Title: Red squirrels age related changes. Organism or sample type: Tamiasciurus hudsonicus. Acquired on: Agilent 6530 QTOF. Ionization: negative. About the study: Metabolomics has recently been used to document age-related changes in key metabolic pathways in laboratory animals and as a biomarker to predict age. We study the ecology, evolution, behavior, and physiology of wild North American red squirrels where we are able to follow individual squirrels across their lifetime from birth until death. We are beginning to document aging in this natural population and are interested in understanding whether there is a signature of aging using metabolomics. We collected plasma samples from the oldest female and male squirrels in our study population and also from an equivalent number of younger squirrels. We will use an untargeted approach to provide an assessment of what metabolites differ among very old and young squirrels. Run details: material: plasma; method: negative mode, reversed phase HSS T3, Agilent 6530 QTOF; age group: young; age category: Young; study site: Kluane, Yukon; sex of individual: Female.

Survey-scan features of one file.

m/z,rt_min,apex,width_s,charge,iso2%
89.025,0.84,9.4e5,4,1,1
179.056,0.84,7.1e4,5,1,-
187.042,0.84,4.8e4,4,1,-
254.982,0.84,2.3e4,9,1,-
186.043,0.84,1.5e4,3,-,-
88.989,0.85,9.2e5,2,-,-
240.049,0.86,3.2e4,4,1,4
144.030,0.86,1.3e4,9,-,-
128.036,0.87,4.1e5,4,-,-
308.099,0.87,2.6e4,4,1,-
185.994,0.87,2.5e4,4,-,-
257.077,0.87,1.9e4,3,-,-
164.012,0.87,1.4e4,4,-,-
218.066,0.87,1.3e4,4,-,-
279.039,0.91,2.3e4,7,1,-
145.014,0.92,9.9e4,5,1,-
224.970,0.93,2.1e4,6,1,-
101.025,0.93,1.9e4,6,1,-
116.035,0.93,1.5e4,5,-,-
243.062,0.94,2.3e4,5,-,-
137.035,0.94,1.3e4,9,-,-
205.035,0.95,4.5e4,6,1,-
188.056,0.95,3.6e4,5,-,-
189.041,0.96,9.6e4,5,-,-
115.004,0.96,7.1e4,4,-,-
209.012,0.97,6.6e4,2,1,-
160.061,0.97,3.0e4,5,-,-
136.991,0.97,1.6e4,4,-,-
201.038,0.98,7.3e4,5,-,-
151.026,0.98,4.3e4,6,-,-
88.990,0.99,6.6e5,2,-,-
89.025,1.00,6.1e5,4,1,1
179.056,1.00,4.9e4,4,-,-
133.050,1.00,2.3e4,5,1,-
187.043,1.00,2.2e4,4,-,-
125.001,1.00,1.8e4,5,-,-
167.021,1.01,7.0e4,5,1,-
147.028,1.01,1.5e4,5,-,-
303.035,1.03,2.5e4,4,1,-
191.019,1.04,1.2e6,5,1,1
111.008,1.04,2.9e4,5,1,-
427.010,1.04,2.3e4,5,1,6
405.028,1.05,1.0e5,4,1,4
310.968,1.05,3.1e4,5,1,9
248.978,1.05,2.0e4,6,1,36
619.037,1.05,1.7e4,3,1,9
288.986,1.05,1.6e4,5,-,-
524.977,1.05,1.2e4,4,1,12
331.027,1.09,1.6e4,3,-,-
73.030,1.09,1.4e4,4,1,-
117.019,1.10,2.1e5,4,1,-
174.978,1.10,1.6e4,4,-,-
257.028,1.10,1.5e4,3,1,-
236.969,1.11,1.2e4,4,-,-
135.030,1.12,4.2e4,14,1,-
137.035,1.18,1.4e4,7,-,-
130.050,1.19,1.7e4,8,-,-
128.035,1.23,1.1e5,5,-,-
173.009,1.27,2.9e4,11,1,-
115.003,1.27,1.6e4,5,1,-
151.026,1.29,9.9e4,6,1,1
383.122,1.34,1.5e4,4,1,-
188.056,1.34,1.5e4,5,-,-
180.066,1.34,8.5e4,8,1,2
424.137,1.34,2.1e4,4,1,6
117.019,1.35,1.4e5,4,1,-
279.039,1.35,1.1e5,8,1,31
205.035,1.35,1.9e4,5,-,-
209.013,1.37,2.0e4,5,-,-
209.012,1.38,2.3e4,5,-,-
243.061,1.39,2.2e4,7,1,-
289.066,1.39,1.4e4,5,1,-
161.044,1.39,7.5e4,4,1,-
611.144,1.40,1.4e4,5,1,14
189.039,1.41,2.9e4,5,-,-
147.029,1.44,1.2e4,5,-,-
130.050,1.47,1.7e4,5,-,-
207.087,1.49,3.4e4,4,1,-
966.001,1.53,7.7e4,2,1,3
119.036,1.53,6.9e4,2,-,-
955.971,1.53,2.7e4,2,1,32
215.034,1.53,2.7e4,13,1,39
117.019,1.54,3.3e4,5,1,-
171.027,1.54,1.4e4,20,-,-
103.040,1.55,3.4e4,5,1,-
229.069,1.55,1.2e4,4,1,-
205.037,1.59,1.6e4,4,1,-
130.087,1.61,1.2e5,11,1,-
198.074,1.61,1.6e4,6,-,-
263.044,1.62,1.8e4,14,1,34
147.065,1.63,1.3e4,5,1,-
129.060,1.72,6.2e4,10,-,-
325.032,1.79,1.5e4,35,-,-
142.051,1.81,4.6e4,4,-,-
410.131,1.82,2.5e4,5,1,6
371.121,1.83,1.5e4,4,1,5
96.960,1.86,1.4e4,18,-,-
825.217,1.87,2.8e4,4,1,11
593.113,1.87,1.3e4,8,1,37
267.074,1.88,7.1e5,8,1,2
535.155,1.88,3.6e5,4,1,5
303.050,1.88,1.3e5,10,1,33
557.137,1.88,5.7e4,6,1,8
335.061,1.90,2.8e4,17,1,4
365.021,1.93,5.3e4,5,1,9
232.976,1.94,1.3e4,6,1,-
112.986,2.01,1.3e4,37,-,-
142.050,2.21,3.5e4,4,1,-
207.076,2.24,1.4e4,9,1,-
216.981,2.27,2.4e4,7,1,8
167.047,2.29,4.4e4,10,-,-
115.040,2.34,1.1e5,14,-,-
131.034,2.48,1.9e4,6,1,-
232.059,2.50,2.5e4,9,1,-
351.132,2.51,1.5e4,7,1,3
376.047,2.55,1.4e4,7,1,9
164.071,2.56,2.8e5,8,1,-
109.029,2.56,1.3e4,9,-,-
401.965,2.57,1.3e4,7,-,-
188.986,2.58,1.4e6,9,1,5
400.962,2.59,9.1e4,8,-,-
117.055,2.60,1.9e4,5,1,-
144.066,2.64,2.0e4,5,-,-
197.807,2.64,1.3e4,7,-,-
136.991,2.89,1.5e4,5,-,-
483.076,2.93,1.4e4,8,1,-
461.095,2.94,1.0e5,7,1,5
117.056,2.99,3.8e4,13,1,-
161.081,3.01,2.1e4,5,1,-
172.992,3.13,3.6e5,6,1,5
218.103,3.39,9.7e4,4,1,2
254.080,3.39,1.2e4,5,1,29
461.094,3.60,8.4e4,5,1,5
483.077,3.60,1.4e4,4,1,-
117.055,3.61,5.6e4,13,1,-
253.119,3.61,2.5e4,4,1,-
444.115,3.64,2.8e5,4,1,4
274.039,3.64,2.2e4,6,1,7
203.082,3.66,7.6e5,6,1,17
407.173,3.66,3.0e5,5,1,37
429.154,3.66,6.1e4,7,1,39
411.165,3.66,1.2e4,5,1,5
239.057,3.67,4.3e4,6,1,48
400.125,3.69,6.9e4,5,1,4
145.050,3.69,4.8e4,5,1,1
322.006,3.70,4.9e4,5,1,10
261.040,3.70,1.6e4,9,1,44
271.070,3.71,1.9e4,12,1,24
430.136,3.90,2.0e4,9,1,4
181.050,3.93,5.1e4,22,-,-
203.002,3.98,1.4e5,6,1,6
489.072,3.98,3.8e4,5,1,9
156.066,4.03,1.8e4,10,1,-
316.013,4.03,1.4e4,13,-,-
307.044,4.05,3.2e4,20,-,-
571.132,4.10,1.5e6,7,1,7
285.062,4.10,1.4e6,16,1,2
593.114,4.10,1.2e5,14,1,11
571.335,4.10,1.1e5,4,-,-
901.163,4.10,1.6e4,14,1,21
258.992,4.12,5.6e4,19,1,-
190.054,4.19,1.6e4,5,1,6
222.077,4.32,1.2e4,5,-,-
269.067,4.35,1.9e5,12,1,2
337.054,4.35,1.4e4,12,1,-
539.141,4.35,1.2e4,5,1,8
158.081,4.38,1.2e4,9,1,-
197.043,4.45,1.7e4,10,-,-
129.056,4.46,4.8e5,8,1,1
242.997,4.85,5.5e4,25,1,9
197.042,4.85,1.2e4,14,1,-
129.056,4.87,5.9e5,8,1,1
330.096,4.88,2.2e4,8,1,-
313.093,4.88,1.2e4,5,1,4
308.114,4.88,1.2e4,8,1,-
178.051,4.92,7.1e5,9,1,1
379.091,4.92,2.8e4,7,1,4
338.893,4.92,1.8e4,8,1,97
214.027,4.92,1.7e4,9,1,33
357.109,4.93,5.3e4,7,1,-
246.038,4.94,1.6e4,10,1,-
175.061,5.00,1.5e4,12,1,-
151.040,5.08,1.8e4,5,1,-
293.114,5.17,1.6e4,12,1,-
137.024,5.18,2.9e4,6,1,-
165.019,5.19,1.4e4,9,1,-
273.007,5.37,1.9e4,23,1,7
137.037,5.46,2.0e4,8,1,-
205.025,5.46,1.3e4,9,-,-
131.071,5.66,9.9e4,8,1,-
467.133,5.66,3.5e4,5,1,34
431.156,5.66,2.5e4,5,1,5
192.066,5.76,1.4e5,7,1,2
212.979,5.76,7.9e4,7,1,-
299.077,5.76,6.7e4,9,1,3
168.989,5.76,5.1e4,7,1,-
250.071,5.84,2.5e4,11,1,-
159.066,5.88,1.5e4,5,1,-
165.019,5.91,1.7e4,5,1,-
397.078,6.31,2.0e4,7,1,6
299.077,6.41,1.9e4,11,1,4
231.077,6.43,1.9e4,6,1,-
361.131,6.50,2.0e4,7,1,6
131.071,6.54,2.7e4,9,1,-
249.087,6.60,1.6e4,7,-,-
165.055,6.66,9.2e4,7,1,-
345.134,6.74,2.6e4,8,1,4
283.083,6.82,2.9e4,7,1,3
163.040,7.05,1.3e4,9,1,-
207.013,7.07,1.3e4,6,1,-
199.007,7.16,5.7e4,7,1,6
165.055,7.21,3.6e4,7,1,-
172.098,7.32,6.4e4,6,1,1
345.135,7.55,7.5e4,6,1,4
204.066,7.55,2.0e4,7,1,4
206.082,7.86,7.8e4,6,1,2
172.098,7.89,1.3e4,6,1,-
295.082,8.00,1.1e5,6,1,3
442.136,8.01,1.3e4,5,1,6
245.093,8.10,7.2e4,6,1,2
112.986,8.29,1.4e4,220,-,-
137.024,8.37,4.3e4,11,1,-
575.199,8.40,3.0e4,5,1,7
257.013,8.41,1.4e4,7,1,6
173.082,8.45,6.2e4,9,1,2
505.976,8.63,1.3e4,7,-,-
382.115,8.64,2.5e4,8,-,-
383.109,8.65,4.3e4,8,1,4
691.278,8.66,2.4e6,4,1,12
345.135,8.66,1.5e6,7,1,3
713.260,8.66,2.1e5,6,1,11
691.500,8.66,1.8e5,4,1,-
381.112,8.67,1.3e5,8,-,-
413.122,8.71,3.7e4,10,1,-
204.066,8.77,2.4e4,5,1,2
311.092,8.80,1.8e4,6,1,7
347.151,9.07,2.5e5,5,1,3
695.308,9.07,4.4e4,4,1,11
383.127,9.07,3.2e4,5,1,34
415.138,9.07,1.9e4,6,1,-
529.266,9.32,1.4e4,6,1,9
230.082,9.76,1.7e4,5,1,-
211.024,10.12,1.3e4,19,1,3
145.087,10.30,2.5e4,6,1,-
203.128,10.63,1.7e4,5,1,-
179.035,10.64,1.9e4,7,1,-
473.146,10.70,7.7e4,5,1,5
159.102,10.91,1.5e4,5,1,3
187.098,10.93,5.2e5,5,1,1
209.079,10.93,3.2e4,7,1,2
397.184,10.93,1.8e4,5,1,-
359.171,11.22,1.9e4,5,1,-
203.128,11.23,1.4e4,5,1,-
309.102,11.38,3.0e4,6,1,8
445.191,11.56,1.9e4,11,1,-
243.124,11.57,1.6e4,5,1,-
173.118,11.57,1.2e4,5,1,-
199.097,11.60,1.3e4,6,1,-
829.305,11.65,1.7e4,6,2,-
345.156,11.68,2.4e4,6,1,4
509.240,11.75,2.7e4,5,1,13
159.102,11.92,4.2e4,5,1,1
345.155,11.93,1.4e4,6,1,-
389.124,12.07,3.0e4,5,1,-
157.087,12.26,5.7e4,9,1,-
527.250,12.28,4.8e4,5,1,6
199.097,12.32,3.5e4,5,1,-
345.156,12.62,4.9e4,6,1,4
511.255,12.70,1.4e4,5,1,-
507.224,12.78,2.2e4,5,1,-
511.255,13.11,1.2e4,5,1,13
507.224,13.13,1.4e4,5,1,10
201.113,13.17,6.7e4,5,1,2
385.186,13.18,4.8e4,5,1,9
159.102,13.28,1.3e5,5,1,1
411.239,13.56,1.5e4,5,1,10
395.163,13.59,2.4e4,5,1,35
405.192,13.59,1.6e4,5,1,5
513.271,13.65,3.3e4,7,1,6
359.171,13.69,1.5e4,5,1,-
511.255,13.73,1.3e4,5,1,-
185.118,13.74,4.6e4,5,1,-
387.202,13.80,1.3e4,8,1,5
493.245,13.87,2.0e4,5,1,17
385.187,13.91,1.6e4,5,1,-
513.271,14.01,5.8e4,5,1,6
407.208,14.03,1.7e5,5,1,8
397.179,14.03,8.8e4,5,1,35
687.287,14.10,1.8e4,8,1,-
493.245,14.12,6.9e4,5,1,6
157.087,14.14,3.4e4,5,1,-
359.171,14.29,5.4e4,5,1,4
343.140,14.34,1.2e4,5,-,-
689.303,14.36,4.2e4,7,1,10
413.165,14.69,1.3e4,31,1,-
511.255,14.84,3.1e4,5,1,-
511.255,15.03,2.3e4,6,1,-
383.115,15.05,2.1e4,5,1,-
215.129,15.08,3.4e4,5,1,-
183.102,15.08,3.4e4,9,1,-
513.271,15.13,3.7e4,6,1,8
509.240,15.20,1.3e4,14,1,-
229.144,15.21,1.3e5,5,1,2
297.131,15.21,1.4e4,6,1,-
185.118,15.60,4.7e4,6,1,-
173.118,15.61,1.5e4,6,1,-
513.270,15.69,2.5e4,6,-,-
511.256,15.70,6.2e4,5,1,-
227.129,15.70,1.4e4,5,1,-
514.280,15.76,1.8e4,16,1,10
291.066,15.81,1.4e4,7,1,-
187.134,15.89,1.5e4,5,1,-
513.271,15.90,4.6e4,6,-,-
509.240,15.91,2.4e4,6,1,-
495.260,15.99,2.8e4,5,1,-
242.176,15.99,1.4e4,5,1,-
511.255,16.02,1.8e4,5,-,-
307.061,16.04,4.4e4,23,1,-
185.118,16.05,2.0e5,5,1,2
253.107,16.05,1.4e4,5,1,-
497.276,16.05,3.0e4,5,1,7
511.256,16.18,1.1e5,5,1,-
497.276,16.20,6.7e4,5,1,6
427.197,16.20,1.5e4,7,1,-
491.302,16.35,2.0e4,5,1,7
187.134,16.52,2.1e4,5,1,-
511.255,16.68,1.6e4,5,1,17
299.186,16.70,1.6e4,5,1,4
239.129,16.75,1.9e4,5,1,-
329.233,16.95,4.6e4,5,1,-
343.177,17.00,2.0e5,5,1,3
411.164,17.00,1.3e4,5,1,-
185.118,17.13,2.4e4,9,1,-
301.202,17.23,3.6e4,4,1,3
319.176,17.29,1.8e4,5,1,5
187.134,17.49,2.8e5,5,1,1
255.121,17.49,1.7e4,6,1,-
194.082,17.53,5.3e4,6,1,1
293.176,17.57,2.9e4,5,1,4
287.223,17.63,3.8e4,5,1,3
525.271,17.84,1.3e4,5,1,24
491.302,17.86,1.8e4,4,1,9
551.323,18.01,1.6e4,5,1,8
527.286,18.02,2.1e4,6,1,7
119.036,18.03,1.8e4,3,1,-
331.192,18.25,1.2e4,5,1,-
339.103,18.29,1.2e4,4,1,-
213.149,18.30,1.7e4,5,1,-
690.317,18.44,2.7e4,40,1,15
966.001,18.53,2.9e4,4,1,-
514.286,18.58,6.7e5,9,1,9
582.272,18.58,2.5e4,11,1,10
435.203,18.58,1.8e4,5,1,6
119.036,18.58,1.2e4,10,1,-
215.165,18.68,1.3e4,5,1,-
333.192,18.76,2.0e4,5,1,-
321.077,18.77,4.3e4,5,1,3
673.308,18.77,1.9e4,11,1,10
497.275,18.81,1.6e4,5,1,15
112.986,18.89,1.8e4,744,-,-
578.355,18.99,2.7e4,6,1,9
255.160,18.99,1.5e4,6,1,-
329.233,19.01,1.7e4,5,1,-
351.254,19.06,2.3e4,5,1,5
541.338,19.06,3.1e4,5,1,7
371.208,19.11,2.0e4,5,1,6
329.233,19.26,1.3e4,5,1,-
371.208,19.28,4.6e4,5,1,5
416.302,19.39,1.0e5,5,1,4
387.182,19.46,9.9e4,6,1,4
630.326,19.53,1.7e4,5,1,8
215.165,19.61,1.3e4,5,1,-
411.202,19.66,1.9e4,5,1,7
525.344,19.68,1.2e5,4,1,7
515.315,19.68,3.3e4,4,1,36
604.328,19.74,2.0e4,5,1,12
375.202,19.79,2.3e4,7,1,-
411.202,19.81,4.0e4,5,1,6
351.088,19.87,5.4e4,5,1,4
239.165,19.87,1.6e4,5,1,-
604.328,19.87,1.8e4,5,1,12
347.208,20.02,3.0e5,5,1,3
827.553,20.02,5.0e4,4,1,15
415.195,20.02,2.1e4,5,1,-
695.422,20.02,1.4e4,4,1,11
525.344,20.02,6.9e5,5,1,6
515.315,20.02,1.4e5,5,1,36
995.659,20.02,4.8e4,4,1,55
495.260,20.07,3.3e4,5,1,8
130.944,20.07,1.5e4,87,-,-
498.290,20.21,5.6e4,12,1,10
277.145,20.22,2.2e4,5,1,4
311.223,20.24,4.2e4,6,1,-
611.380,20.33,1.5e4,5,1,11
313.238,20.39,1.6e4,9,1,5
385.224,20.42,1.6e5,5,1,4
475.307,20.50,1.4e4,5,1,8
397.224,20.53,1.7e5,5,1,4
612.319,20.53,4.0e4,5,1,9
335.223,20.67,1.6e4,5,1,-
